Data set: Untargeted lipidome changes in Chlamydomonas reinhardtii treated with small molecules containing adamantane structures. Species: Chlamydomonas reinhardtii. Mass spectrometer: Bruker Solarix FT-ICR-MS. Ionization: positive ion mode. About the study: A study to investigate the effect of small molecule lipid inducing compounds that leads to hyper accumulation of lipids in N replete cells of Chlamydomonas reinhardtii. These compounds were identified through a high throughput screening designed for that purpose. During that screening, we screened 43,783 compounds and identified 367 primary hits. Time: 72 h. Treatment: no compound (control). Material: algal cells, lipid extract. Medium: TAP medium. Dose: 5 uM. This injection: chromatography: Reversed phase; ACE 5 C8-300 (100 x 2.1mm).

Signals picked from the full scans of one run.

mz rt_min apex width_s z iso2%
646.428 33.08 2.2e6 3 - -
1944.895 33.09 2.8e6 5 - -
789.850 33.10 4.1e6 11 - -
645.907 33.10 2.7e6 6 - -
646.372 33.10 2.1e6 6 - -
1936.448 33.11 5.6e6 33 - -
394.414 33.11 1.9e6 14 - -
1940.682 33.12 4.6e6 5 - -
1928.114 33.14 4.3e6 33 - -
788.754 33.14 2.0e6 17 1 -
645.925 33.16 2.7e6 5 - -
646.391 33.16 2.1e6 5 - -
789.814 33.16 1.8e6 23 - -
788.866 33.20 2.4e6 6 - -
764.622 33.22 2.2e6 13 - -
1944.853 33.28 2.9e6 50 - -
788.809 33.28 2.5e6 17 - -
646.033 33.32 2.2e6 5 - -
1928.074 33.40 4.2e6 7 - -
1932.269 33.46 5.2e6 41 - -
788.847 33.47 6.4e6 6 - -
646.188 33.51 2.2e6 4 - -
646.654 33.51 2.0e6 7 - -
645.719 33.51 1.8e6 9 - -
1923.947 33.52 3.0e6 7 - -
1936.420 33.56 5.7e6 7 - -
765.585 33.56 1.8e6 10 - -
789.851 33.65 2.8e6 5 - -
646.654 33.68 1.7e6 6 - -
1932.266 33.69 5.0e6 27 - -
1944.852 33.69 3.0e6 31 - -
1936.442 33.72 5.6e6 27 - -
663.418 33.72 2.0e6 66 - -
765.588 33.73 1.9e6 3 - -
1923.973 33.79 3.0e6 31 - -
788.848 33.79 2.8e6 7 - -
764.594 33.81 3.1e6 39 - -
738.608 33.83 7.0e6 31 - -
646.188 33.90 2.3e6 3 - -
646.655 33.90 1.8e6 3 - -
645.724 33.90 1.8e6 3 - -
1928.109 33.92 4.2e6 27 - -
764.586 33.93 2.8e6 3 1 29
764.623 33.93 1.9e6 15 - -
646.231 33.94 2.1e6 9 - -
646.174 33.96 2.8e6 3 - -
646.261 33.99 2.1e6 5 - -
764.594 34.08 3.9e6 59 - -
646.189 34.14 1.8e6 9 - -
764.623 34.17 1.7e6 4 - -
645.688 34.18 2.1e6 3 - -
765.599 34.19 2.2e6 101 - -
1932.285 34.20 5.1e6 8 - -
645.706 34.22 1.8e6 6 2 -
646.639 34.22 1.7e6 6 - -
1928.160 34.23 4.1e6 9 - -
764.583 34.23 2.8e6 5 - -
796.630 34.24 2.8e6 98 - -
646.288 34.27 1.9e6 3 - -
369.785 34.30 3.2e6 130 - -
369.300 34.30 2.2e6 125 - -
645.637 34.32 2.0e6 4 - -
646.061 34.34 2.5e6 4 - -
788.848 34.34 2.0e6 6 - -
369.283 34.37 7.1e6 130 - -
740.588 34.37 3.5e6 100 - -
1936.460 34.40 5.6e6 7 - -
1940.652 34.40 4.5e6 7 - -
1936.495 34.41 5.6e6 21 - -
739.612 34.41 4.3e6 13 - -
739.505 34.42 5.9e6 131 1 -
1932.285 34.42 5.2e6 7 - -
796.591 34.43 2.1e6 110 - -
1924.029 34.44 3.0e6 11 - -
1923.994 34.48 2.9e6 15 - -
712.544 34.52 1.8e6 10 - -
1936.471 34.59 5.6e6 5 - -
1928.165 34.59 4.3e6 21 - -
738.464 34.60 2.1e6 128 - -
1936.503 34.65 5.6e6 5 - -
1932.320 34.65 5.1e6 31 - -
1940.690 34.67 4.6e6 29 - -
764.508 34.67 2.3e6 110 - -
764.556 34.68 3.0e6 147 - -
1944.914 34.68 2.9e6 5 - -
740.551 34.69 1.9e6 22 - -
1944.893 34.71 2.9e6 39 - -
646.004 34.71 2.8e6 5 - -
645.952 34.72 2.0e6 8 - -
1936.477 34.80 5.6e6 11 - -
645.974 34.81 2.0e6 7 - -
645.474 34.84 1.8e6 7 - -
1924.009 34.85 3.0e6 13 - -
1932.321 34.86 5.2e6 17 - -
1940.688 34.86 4.6e6 17 - -
645.880 34.88 2.7e6 6 - -
646.346 34.88 1.9e6 5 - -
1944.907 34.90 2.9e6 14 - -
764.595 34.91 3.1e6 49 - -
712.559 34.91 2.8e6 7 - -
764.623 34.91 2.4e6 17 1 -
645.848 34.98 2.3e6 3 - -
645.383 34.98 1.8e6 4 - -
1924.030 35.00 2.8e6 11 - -
646.172 35.02 2.0e6 2 - -
645.190 35.04 2.2e6 3 - -
1924.038 35.05 2.8e6 10 - -
1940.706 35.08 4.5e6 10 - -
739.611 35.11 3.5e6 54 - -
1936.512 35.14 5.5e6 10 - -
712.568 35.19 3.7e6 93 - -
645.202 35.23 1.7e6 9 - -
645.669 35.24 2.5e6 9 - -
1932.336 35.26 5.0e6 9 - -
1936.512 35.35 5.5e6 9 - -
645.713 35.35 2.6e6 11 - -
663.393 35.36 1.9e6 480 - -
1940.732 35.37 4.5e6 16 - -
740.588 35.39 2.4e6 17 - -
1928.206 35.41 4.1e6 16 - -
1944.944 35.42 2.9e6 16 - -
796.630 35.43 1.9e6 29 - -
739.584 35.46 6.8e6 42 - -
722.463 35.46 1.8e6 50 - -
713.570 35.46 1.7e6 25 - -
712.495 35.50 1.9e6 133 - -
645.638 35.62 2.1e6 5 - -
739.548 35.64 3.4e6 17 - -
1932.338 35.66 4.9e6 7 - -
1928.179 35.70 4.1e6 7 - -
1940.706 35.71 4.4e6 7 - -
1924.039 35.71 2.9e6 7 - -
1932.358 35.78 4.8e6 4 - -
738.544 35.80 6.1e6 4 - -
663.419 35.81 1.8e6 31 - -
1924.061 35.84 2.9e6 19 - -
1944.940 35.84 2.9e6 15 - -
1940.744 35.86 4.2e6 5 - -
1932.351 35.94 5.0e6 10 - -
738.544 36.00 4.9e6 3 1 -
1940.721 36.03 4.5e6 10 - -
1928.202 36.03 4.3e6 15 - -
645.576 36.06 2.6e6 11 - -
646.040 36.06 2.1e6 11 - -
764.591 36.07 1.8e6 27 - -
764.584 36.08 2.4e6 13 - -
645.538 36.13 2.5e6 8 - -
1944.972 36.16 2.9e6 25 - -
1932.388 36.17 5.0e6 29 - -
738.545 36.21 4.2e6 4 - -
1936.564 36.27 5.5e6 29 - -
1940.758 36.28 4.4e6 29 - -
738.545 36.33 3.8e6 15 - -
645.978 36.36 1.7e6 3 - -
645.545 36.37 2.8e6 3 - -
645.080 36.37 2.1e6 3 - -
1928.230 36.39 4.3e6 27 - -
645.040 36.43 2.0e6 4 - -
645.468 36.45 2.6e6 5 - -
645.932 36.45 2.0e6 13 - -
644.998 36.45 1.7e6 7 - -
1924.058 36.55 2.9e6 6 - -
1928.208 36.59 4.0e6 5 - -
738.545 36.62 3.1e6 35 - -
1944.938 36.63 2.9e6 24 - -
1932.367 36.67 4.9e6 12 - -
645.412 36.68 2.8e6 6 - -
1936.535 36.73 5.6e6 15 - -
1940.716 36.73 4.6e6 13 - -
1924.046 36.73 2.9e6 13 - -
645.928 36.78 2.0e6 7 - -
1936.509 36.83 5.4e6 4 - -
1928.187 36.83 4.2e6 13 - -
644.961 36.85 2.0e6 3 - -
645.892 36.86 1.8e6 4 - -
1932.284 36.87 5.1e6 5 - -
645.822 36.94 2.0e6 5 - -
1944.895 36.95 2.8e6 6 - -
1936.480 36.97 5.4e6 13 - -
1932.302 36.99 4.9e6 13 - -
1940.666 37.02 4.5e6 19 - -
644.997 37.04 2.0e6 5 2 -
1928.098 37.05 4.2e6 16 - -
1928.130 37.09 4.0e6 7 - -
1923.956 37.10 3.0e6 23 - -
644.923 37.11 1.7e6 3 - -
645.883 37.13 2.1e6 8 - -
645.463 37.24 1.9e6 3 - -
645.884 37.25 1.7e6 7 - -
1940.626 37.29 4.5e6 23 - -
1936.406 37.30 5.4e6 5 - -
1944.813 37.31 2.9e6 5 - -
645.441 37.36 2.2e6 10 - -
738.545 37.37 1.7e6 11 - -
1928.083 37.38 4.2e6 9 - -
645.486 37.40 2.5e6 4 - -
645.022 37.40 1.9e6 4 - -
645.952 37.40 1.9e6 4 - -
644.962 37.46 2.0e6 5 - -
1940.606 37.51 4.5e6 15 - -
